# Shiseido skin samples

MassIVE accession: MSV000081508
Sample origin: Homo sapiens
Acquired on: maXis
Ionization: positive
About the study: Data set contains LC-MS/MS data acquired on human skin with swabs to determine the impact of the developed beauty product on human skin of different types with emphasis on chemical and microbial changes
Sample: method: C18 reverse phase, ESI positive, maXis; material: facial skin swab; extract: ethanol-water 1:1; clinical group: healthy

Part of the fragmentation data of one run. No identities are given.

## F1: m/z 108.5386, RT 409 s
>50%	88.0248
20-50%	105.0130, 91.0290
5-20%	98.0895
<5%	90.0739

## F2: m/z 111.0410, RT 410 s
>50%	99.5311, 90.5281
20-50%	79.0203, 98.5127, 88.0235
5-20%	97.4019, 97.5208
<5%	91.3726

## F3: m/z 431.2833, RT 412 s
>50%	431.2844, 428.7740
20-50%	429.2897, 365.6839, 406.2887, 378.8695, 375.7977, 329.6938, 95.0892, 250.9386, 393.6800, 412.8585, 318.8486, 351.6969, 123.1170, 158.0483, 169.1559, 273.2238
5-20%	413.3117, 411.0036, 189.0376, 381.2329, 429.2341, 429.1611
<5%	429.1916

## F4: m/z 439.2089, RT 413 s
>50%	439.2036, 421.1916
20-50%	359.2482, 315.2235
5-20%	262.9149, 349.9044, 271.1929, 289.2057, 269.1743, 341.2352, 251.1637, 403.8348, 424.2080, 393.2267, 417.2489, 367.8061, 337.2083, 297.2109, 335.0605, 307.8383, 437.2449, 253.1769, 251.0917, 336.8956, 372.8709, 287.1911, 419.2088, 263.2750

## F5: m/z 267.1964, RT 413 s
>50%	267.1949, 245.1041
20-50%	212.9140, 248.9390, 228.2391, 243.1651
5-20%	168.1052, 212.9627, 230.9303

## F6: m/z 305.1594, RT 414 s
>50%	305.1584
5-20%	303.1774, 268.1841, 111.1126, 267.1546, 269.1736, 258.2783
<5%	269.1388, 285.1733, 211.0693, 287.3606

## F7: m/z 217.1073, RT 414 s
>50%	217.1077
20-50%	167.0170
5-20%	197.1147, 202.1866, 174.1092, 152.0348, 209.0892, 105.0293
<5%	92.0409

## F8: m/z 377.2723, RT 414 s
>50%	195.1236, 321.8442, 358.8605, 367.1933, 321.3735, 359.2476, 283.2586, 338.8935
20-50%	293.1541, 351.8681, 269.0758, 294.8761, 339.0217, 269.2205

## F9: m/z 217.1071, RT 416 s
>50%	217.1080
5-20%	206.1221, 167.9280, 152.9550, 175.1104, 192.9920

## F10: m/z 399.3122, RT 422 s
>50%	149.0229, 399.3074
20-50%	266.0811, 240.1025, 296.1319
5-20%	268.0977, 233.1208, 167.0371, 224.1086, 369.1960, 267.0914, 232.0782, 297.1329, 314.1424, 138.0909, 252.0571, 397.2727, 224.0750, 269.1122, 239.0978, 308.9047, 315.1425, 242.1055, 240.0752, 166.1224, 251.9054, 370.2003, 241.1070

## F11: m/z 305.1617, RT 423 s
>50%	305.1586
5-20%	297.9033, 222.8803, 204.8754, 303.1442

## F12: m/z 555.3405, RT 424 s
>50%	555.3389, 553.2733
20-50%	553.3657, 523.0977, 473.3227, 309.2961, 141.1687, 261.1302, 519.8028, 324.1341, 289.1123, 312.3691
5-20%	145.0152, 419.2496, 544.9124, 385.2623, 504.2539, 157.0847, 279.1263, 441.8398, 323.0474, 188.1263, 456.1607, 428.8775, 473.9610, 549.2969, 288.9174, 509.3193

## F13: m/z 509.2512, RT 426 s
>50%	509.2440
5-20%	271.1978, 315.2191, 429.2979, 507.3855, 507.5020, 253.1839, 403.2778, 133.0830, 506.3813, 359.2592, 258.1684, 388.3034, 289.2030
<5%	269.1739, 174.0458, 499.4948, 203.0820, 355.1355, 483.3044, 500.3249, 449.1700, 498.4978, 475.8886, 233.0647, 359.2384, 410.1707, 452.7856

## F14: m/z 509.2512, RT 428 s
>50%	429.2910, 289.2025, 271.1980, 507.3169, 403.2704
20-50%	251.0799, 269.1777, 182.0696, 359.2496, 185.9470, 247.0995, 389.1693, 430.2787, 257.1468, 464.8346, 253.1842, 293.1874, 507.4924, 378.9835, 447.3005, 267.1657, 361.8145, 427.2096, 251.1678, 480.5107, 213.1134, 288.1938, 404.4766

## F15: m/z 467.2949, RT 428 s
>50%	467.2914
5-20%	203.0729, 309.9082, 464.7836, 334.8484, 342.3650, 403.9486, 446.8423, 197.2327, 271.9361, 353.3773, 207.0549, 446.2631, 221.1343, 413.7476, 390.3172, 288.8885, 459.2795, 465.7904, 359.1954, 428.8416, 103.0404, 431.7191, 465.3519, 447.2839, 404.9933, 419.2443, 465.7344

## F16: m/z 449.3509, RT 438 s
>50%	103.0360, 428.8391, 262.9153, 345.2335, 176.0791
20-50%	281.1921, 86.1040, 263.9191, 343.8655, 392.8242, 351.1220, 429.1502, 446.8494, 352.8808, 359.2584, 233.0714, 285.2835, 107.0727, 155.1832, 420.2267, 338.9047, 449.3509, 447.2898, 104.0448, 376.7934
5-20%	447.2469, 417.0056, 385.8141

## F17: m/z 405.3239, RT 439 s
>50%	163.0977
20-50%	192.0961, 256.1576, 317.1893, 403.2326, 103.0421, 285.2820, 103.0746, 332.8685, 385.1599, 347.3266
5-20%	310.9122, 359.3167, 381.8835, 349.7813, 241.9444, 191.0906, 368.8738, 334.8402, 173.1316, 386.8882, 338.2135

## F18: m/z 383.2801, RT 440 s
>50%	383.2756
5-20%	263.0893, 351.2045, 324.3183, 380.1152, 275.1673, 381.2782, 264.1080, 223.0873, 339.2939, 308.9620, 336.3584, 339.7094, 355.2158, 374.8794, 335.1623
<5%	311.3004, 293.1853, 363.3082

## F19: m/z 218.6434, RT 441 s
>50%	217.1061
20-50%	207.1335, 149.0143
5-20%	167.0266, 130.9986, 95.0856, 131.0154, 153.1299, 194.9610, 116.9833
<5%	85.9091

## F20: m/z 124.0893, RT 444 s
>50%	124.0872
5-20%	120.0315
<5%	107.0575

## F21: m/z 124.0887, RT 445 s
>50%	124.0875
5-20%	124.0350

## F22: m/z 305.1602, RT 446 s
>50%	305.1590
5-20%	175.9294, 286.9182, 303.1778, 246.1545
<5%	303.2425, 295.7911

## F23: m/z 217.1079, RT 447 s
>50%	217.1071
5-20%	176.1174

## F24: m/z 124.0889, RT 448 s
>50%	124.0865
5-20%	87.9930, 105.0073

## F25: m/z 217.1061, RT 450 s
>50%	217.1036
5-20%	199.0849, 134.0168, 200.9253, 95.0856

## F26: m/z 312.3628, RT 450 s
>50%	312.3628
5-20%	310.6891, 203.0587, 225.0594, 238.1576, 310.8509, 310.3212, 291.9163, 310.3383, 310.2452, 292.8272

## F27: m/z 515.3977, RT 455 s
>50%	343.3349, 512.5500, 487.3495, 442.4903, 472.8136, 512.3607, 459.3768, 309.2867, 316.2277
20-50%	251.0714, 501.0379, 321.2460, 221.1882, 433.7718, 347.6766, 499.2536, 351.9855, 499.3805, 498.2910
5-20%	347.3053, 96.0353, 262.9178, 348.2696, 500.3134, 498.8962

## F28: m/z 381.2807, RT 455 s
>50%	381.2756
5-20%	186.1413
<5%	331.2218, 325.2119, 320.8088, 322.1283, 364.8492, 379.1771

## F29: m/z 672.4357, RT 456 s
>50%	672.4457
20-50%	436.2335, 534.3112, 151.0079, 289.1797, 508.0926, 343.2421, 371.2355, 377.2116
5-20%	340.3205, 670.5371, 384.3481, 173.0776, 610.3745, 369.2888, 444.7571, 339.3230, 414.2963, 461.1546, 437.2193, 670.4825, 651.4728, 669.4544, 342.9622, 339.2280

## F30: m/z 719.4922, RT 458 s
>50%	719.4892
5-20%	716.4478, 177.1113, 590.3583, 393.2085, 377.2016, 289.1425, 471.4203, 465.3322, 176.1010, 512.6750, 419.8442, 692.1824, 426.8395, 678.9496, 390.8012, 717.4756, 309.2982, 622.0403, 445.8264
<5%	607.4215, 195.0835, 474.7907, 506.3646, 622.7072, 342.8673, 533.3937, 445.2811

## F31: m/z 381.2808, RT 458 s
>50%	381.2772
5-20%	375.9954, 175.1465, 338.3412, 362.8502
<5%	361.0576, 370.7082

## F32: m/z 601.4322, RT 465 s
>50%	601.4282
<5%	597.8957, 556.7958, 597.8296, 305.1388, 508.9130, 165.0906, 394.7551, 545.7139, 599.4167, 177.1118, 103.0395, 231.1340, 598.3838, 451.3386, 387.0010, 598.8919, 599.4827, 438.8268, 537.7770, 317.1545, 558.7540, 488.2480, 339.2205, 487.2870, 531.8014, 575.3776, 591.7299

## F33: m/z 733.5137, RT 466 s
>50%	733.5063
<5%	133.0871, 616.2687, 382.7020, 650.3757, 435.8408, 557.3575, 731.2608, 605.3588, 184.0668, 500.8195, 654.7063, 652.6895, 730.8030, 345.2934, 587.3003, 703.4568, 564.3631, 255.0678, 676.4716, 598.4084, 621.4189, 471.7925, 731.5225, 711.4389, 626.1906, 711.9295, 620.7337

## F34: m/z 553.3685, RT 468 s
>50%	553.3651
20-50%	527.9872, 537.9836, 550.3345, 551.4271, 370.0019, 99.1196, 536.9882, 543.9008, 444.2850, 551.3596, 539.4947, 507.1673
5-20%	246.9229, 498.6547, 480.8665, 467.8195, 233.1512, 285.2128, 478.7817, 537.4315, 435.4022, 463.0336, 397.2350, 433.7739, 538.3830, 339.0228, 411.8860

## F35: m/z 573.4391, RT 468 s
>50%	573.4355
20-50%	571.3631, 380.8333, 258.1909, 553.2338, 260.2373, 437.8523
5-20%	177.1238, 556.5049, 392.3391, 194.1286, 555.4008, 507.7927, 571.4124
<5%	244.7819, 440.0802, 115.0014

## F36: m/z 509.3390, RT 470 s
>50%	509.3369
20-50%	506.8578, 507.3616
5-20%	311.2948, 177.1693, 233.0820, 506.4016, 499.1094, 199.1265, 498.8389, 311.0108, 231.8952, 247.1311, 507.4984, 182.0896, 89.0589, 454.9265, 223.9006, 422.0188, 464.8150, 446.8568, 435.7373, 393.2006, 481.2538, 207.1094, 479.3174, 415.8608, 354.1203

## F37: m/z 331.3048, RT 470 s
>50%	331.3016
5-20%	294.9074, 176.9781, 291.8689, 236.8791, 186.9936, 312.2914, 304.9423, 138.1242

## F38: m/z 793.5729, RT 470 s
>50%	793.5641
5-20%	601.6606, 437.2229, 460.7634, 772.8034, 313.2053, 230.1469, 177.1114, 790.4108, 790.5260, 493.2719, 779.5060, 352.2059
<5%	286.0634, 778.5292, 331.2106, 649.5833, 546.7289, 229.1401, 325.2442, 322.8590, 700.7305, 526.2625, 707.7302, 565.7346, 737.2961, 532.7768, 756.6993

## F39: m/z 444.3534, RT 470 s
>50%	95.0862, 178.1260, 404.8576, 261.0854, 381.3543
20-50%	339.3965, 441.3333, 427.3454, 409.3295, 311.2998, 358.3186, 376.8686
5-20%	304.6905, 304.2520, 304.3138

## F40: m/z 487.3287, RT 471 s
>50%	485.3806
20-50%	487.3239
<5%	429.7271, 313.8302, 441.2602, 89.0614, 450.8302, 302.9053, 473.3788, 441.9387, 485.3031, 374.2955, 443.8139, 446.8179, 221.1387, 424.8291, 311.3268, 485.1118, 368.8746, 422.8143, 412.8277, 439.8218

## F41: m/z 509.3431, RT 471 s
>50%	509.3355
20-50%	507.4984, 507.3636, 98.9764, 329.1977, 360.1719, 233.0690, 498.4872, 268.1700, 270.2465, 298.2749, 224.9548, 346.1682, 174.1041, 402.8645
5-20%	506.4232, 492.7914, 286.2947, 507.8068, 283.2616, 507.3202, 123.8663

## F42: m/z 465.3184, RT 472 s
>50%	407.3375, 462.8001, 215.1779, 463.3810, 389.3192, 247.1553
20-50%	270.2340, 459.1528, 187.9191, 329.2542, 157.1003, 327.2213, 289.2992, 398.2336, 207.0501, 445.3723, 326.3049, 339.1137, 372.2407, 415.3489, 429.1382, 462.3065, 350.3468, 463.2066, 403.3203, 385.2258

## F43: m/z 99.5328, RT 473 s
>50%	97.0274
20-50%	88.0239

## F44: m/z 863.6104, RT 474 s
>50%	863.6075
<5%	361.3828, 251.0450, 342.2154, 861.8735, 862.0239, 792.5878, 685.3929, 457.2090, 572.4508, 142.9412, 764.4929, 633.4752, 861.5461, 752.3619, 861.5020, 401.1447, 411.1163, 808.6768, 808.6308, 721.4479, 860.6476, 567.4621, 852.5533, 820.4184, 814.7392, 855.1190

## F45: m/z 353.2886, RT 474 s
>50%	353.2890
20-50%	349.3016, 153.0948, 298.8458, 332.3171, 241.9183, 103.0587, 246.9981
5-20%	308.9085

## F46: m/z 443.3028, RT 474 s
>50%	441.3562
5-20%	443.3075, 221.1489, 203.1308, 405.3469, 385.3029, 225.0759, 427.3937, 378.8139
<5%	410.3563

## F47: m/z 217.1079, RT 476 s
>50%	217.1082
5-20%	192.9808, 161.1125

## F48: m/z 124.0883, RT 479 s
>50%	124.0880
5-20%	123.0887, 124.0384

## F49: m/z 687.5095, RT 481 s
>50%	685.4264, 687.5193, 687.5001, 601.7090, 563.2919, 616.3632, 685.6302, 99.0813, 487.3394, 652.4601, 338.8865
20-50%	358.2321, 135.0762, 352.8572, 565.3759, 578.7072, 191.0775, 553.2624, 606.6910, 371.2182, 287.1403, 301.2994, 201.1265, 685.5372, 655.4180, 448.2994, 684.6276, 650.6904

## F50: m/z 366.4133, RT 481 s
>50%	366.4097
20-50%	262.8623
5-20%	301.8862, 321.1196, 324.3124, 302.8778, 300.8970

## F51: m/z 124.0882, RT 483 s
>50%	124.0880
5-20%	123.0985, 124.0411, 123.9660
